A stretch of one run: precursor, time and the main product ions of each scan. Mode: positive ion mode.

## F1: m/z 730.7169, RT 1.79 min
[274.873:1000], [122.925:797], [206.886:445], [258.899:382], [190.912:338], [290.847:197],
[342.860:87], [410.847:59], [426.820:41]

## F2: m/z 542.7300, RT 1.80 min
[206.886:1000], [122.924:617], [290.847:256]

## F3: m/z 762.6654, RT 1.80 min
[206.886:1000], [274.873:897], [290.847:789], [122.925:685], [190.912:230], [358.832:90],
[442.794:71], [426.822:59], [258.899:42]

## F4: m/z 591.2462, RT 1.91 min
[426.190:1000], [315.122:927], [333.089:649], [351.099:215], [297.112:184], [333.130:82],
[205.770:43]

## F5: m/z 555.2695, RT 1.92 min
[315.122:1000], [426.191:868], [334.865:218], [297.111:208], [333.131:179], [334.824:161],
[422.382:85], [90.903:77], [209.820:72], [71.890:67], [66.979:59]

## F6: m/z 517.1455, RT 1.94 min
[305.076:1000], [163.039:483], [337.102:182], [277.081:173], [291.097:86], [259.071:86],
[323.088:81], [334.810:69], [467.108:69], [112.087:49], [517.152:48], [319.091:42]

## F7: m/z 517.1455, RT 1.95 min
[305.076:1000], [163.039:585], [337.101:194], [334.863:150], [277.081:132], [291.097:96],
[305.044:91], [259.070:85], [423.199:80], [323.086:65], [467.106:62], [112.087:58],
[70.066:55], [269.057:50], [366.232:49], [243.017:44]

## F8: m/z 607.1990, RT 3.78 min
[607.198:1000], [380.107:432], [445.146:171], [218.055:162], [217.046:152], [334.764:119],
[334.799:67], [423.159:51], [423.100:50], [463.117:49], [130.892:47], [427.908:47],
[72.961:46], [251.136:42], [62.062:39], [70.098:36]

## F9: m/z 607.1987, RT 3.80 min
[607.199:1000], [380.107:385], [445.143:198], [217.047:134], [218.055:132], [208.962:43],
[490.080:42], [265.070:39], [301.273:37], [117.838:35], [69.998:34], [51.938:30]

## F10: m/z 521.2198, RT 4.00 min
[457.167:1000], [521.219:840], [329.046:163], [489.192:134], [361.073:87], [429.173:83],
[331.061:75], [197.005:54], [334.737:51], [334.807:42], [313.051:41], [334.771:40]

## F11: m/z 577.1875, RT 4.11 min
[380.108:1000], [387.141:935], [334.765:376], [415.136:375], [217.047:364], [369.132:311],
[368.123:278], [334.729:262], [218.054:224], [189.051:191], [263.862:167], [176.943:162],
[334.812:157], [545.167:153], [71.962:115]

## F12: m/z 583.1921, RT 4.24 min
[583.192:1000], [301.119:390], [421.141:276], [293.167:26], [103.035:24], [74.951:23],
[56.993:20]

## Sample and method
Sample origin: Thymus praecox
Instrument: Orbitrap Fusion
Sample: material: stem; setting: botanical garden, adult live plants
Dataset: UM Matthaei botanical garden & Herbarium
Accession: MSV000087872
